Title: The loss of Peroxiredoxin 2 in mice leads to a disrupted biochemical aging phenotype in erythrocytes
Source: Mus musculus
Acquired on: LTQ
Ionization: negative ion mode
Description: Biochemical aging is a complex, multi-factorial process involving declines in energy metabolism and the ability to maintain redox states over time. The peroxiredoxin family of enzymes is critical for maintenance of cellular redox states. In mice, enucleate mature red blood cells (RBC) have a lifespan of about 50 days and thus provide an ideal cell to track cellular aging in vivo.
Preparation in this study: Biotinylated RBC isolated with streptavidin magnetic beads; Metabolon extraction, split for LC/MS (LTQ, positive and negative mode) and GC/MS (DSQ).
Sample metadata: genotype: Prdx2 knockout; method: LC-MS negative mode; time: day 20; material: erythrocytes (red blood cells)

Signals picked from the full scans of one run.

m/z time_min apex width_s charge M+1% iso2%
452.6 0.68 3.3e4 1 - - -
418.5 0.68 3.3e4 2 - - -
440.6 0.68 3.3e4 2 - - -
430.6 0.68 3.2e4 2 - - -
624.4 0.68 3.2e4 2 1 63 -
534.6 0.68 3.1e4 2 1 38 -
612.3 0.68 3.1e4 3 - - -
618.4 0.68 3.0e4 3 - - -
282.7 0.68 3.0e4 5 - - -
588.5 0.68 3.0e4 3 - - -
445.7 0.68 2.9e4 3 - - -
656.2 0.68 2.9e4 4 - - -
465.8 0.68 2.9e4 3 - - -
571.9 0.68 2.9e4 3 - - -
558.4 0.68 2.9e4 3 - - -
494.6 0.68 2.8e4 5 - - -
604.3 0.68 2.8e4 2 - - -
470.9 0.68 2.7e4 4 - - -
574.6 0.68 2.7e4 2 - - -
693.3 0.68 2.7e4 4 - - -
472.1 0.68 2.7e4 5 - - -
622.4 0.68 2.7e4 2 - - -
616.5 0.68 2.7e4 3 - - -
493.6 0.68 2.6e4 5 - - -
586.9 0.68 2.6e4 3 - - -
585.6 0.68 2.6e4 4 - - -
443.8 0.68 2.6e4 2 - - -
504.5 0.68 2.5e4 1 - - -
487.6 0.68 2.5e4 2 - - -
467.6 0.68 2.5e4 3 - - -
639.3 0.68 2.5e4 3 - - -
608.4 0.68 2.5e4 2 - - -
669.4 0.68 2.5e4 3 - - -
530.5 0.68 2.4e4 2 - - -
522.8 0.68 2.4e4 5 - - -
662.0 0.68 2.4e4 3 - - -
484.6 0.68 2.3e4 2 - - -
360.6 0.68 2.3e4 4 - - -
548.5 0.68 2.3e4 4 - - -
596.5 0.68 2.3e4 5 - - -
500.8 0.68 2.3e4 4 - - -
444.8 0.68 2.3e4 2 - - -
408.7 0.68 2.2e4 3 - - -
672.4 0.68 2.2e4 4 - - -
645.7 0.68 2.2e4 5 - - -
347.1 0.68 2.1e4 2 - - -
651.8 0.68 2.1e4 5 - - -
507.9 0.68 2.1e4 3 - - -
438.7 0.68 2.1e4 2 - - -
587.6 0.68 2.1e4 5 - - -
605.3 0.68 2.1e4 2 - - -
654.3 0.68 2.1e4 3 - - -
569.6 0.68 2.0e4 2 - - -
403.8 0.68 2.0e4 2 - - -
601.7 0.68 2.0e4 3 - - -
511.7 0.68 2.0e4 3 - - -
533.6 0.68 2.0e4 4 - - -
490.6 0.68 2.0e4 6 - - -
362.7 0.68 1.9e4 2 - - -
454.7 0.68 1.9e4 5 - - -
446.7 0.68 1.9e4 3 - - -
474.4 0.68 1.9e4 5 - - -
590.5 0.68 1.8e4 2 - - -
499.2 0.68 1.7e4 3 - - -
423.6 0.68 1.7e4 2 - - -
419.5 0.68 1.7e4 2 - - -
609.5 0.68 1.7e4 2 - - -
712.5 0.68 1.7e4 2 - - -
220.9 0.68 1.7e4 5 - - -
717.4 0.68 1.7e4 3 - - -
707.8 0.68 1.6e4 4 - - -
458.8 0.68 1.6e4 5 - - -
431.8 0.68 1.6e4 4 - - -
777.0 0.68 1.6e4 2 - - -
145.0 0.69 5.2e5 5 1 4 2
161.0 0.69 2.4e5 6 1 5 10
244.8 0.69 1.7e5 2 - - -
350.6 0.69 8.6e4 2 - - -
328.6 0.69 7.9e4 2 - - -
266.8 0.69 7.2e4 4 - - -
250.7 0.69 5.8e4 3 - - -
472.6 0.69 5.0e4 2 1 33 -
260.8 0.69 4.9e4 2 - - -
469.8 0.69 3.9e4 4 - - -
173.1 0.69 3.5e4 3 - - -
556.7 0.69 3.4e4 4 - - -
404.6 0.69 3.3e4 2 - - -
519.5 0.69 3.2e4 2 - - -
658.4 0.69 3.0e4 3 - - -
600.7 0.69 2.8e4 3 - - -
246.9 0.69 2.7e4 4 - - -
617.5 0.69 2.6e4 3 - - -
532.5 0.69 2.6e4 2 - - -
539.0 0.69 2.6e4 2 - - -
382.7 0.69 2.5e4 2 - - -
626.3 0.69 2.5e4 2 - - -
498.3 0.69 2.4e4 3 - - -
531.5 0.69 2.4e4 5 - - -
540.6 0.69 2.4e4 4 - - -
552.5 0.69 2.4e4 4 - - -
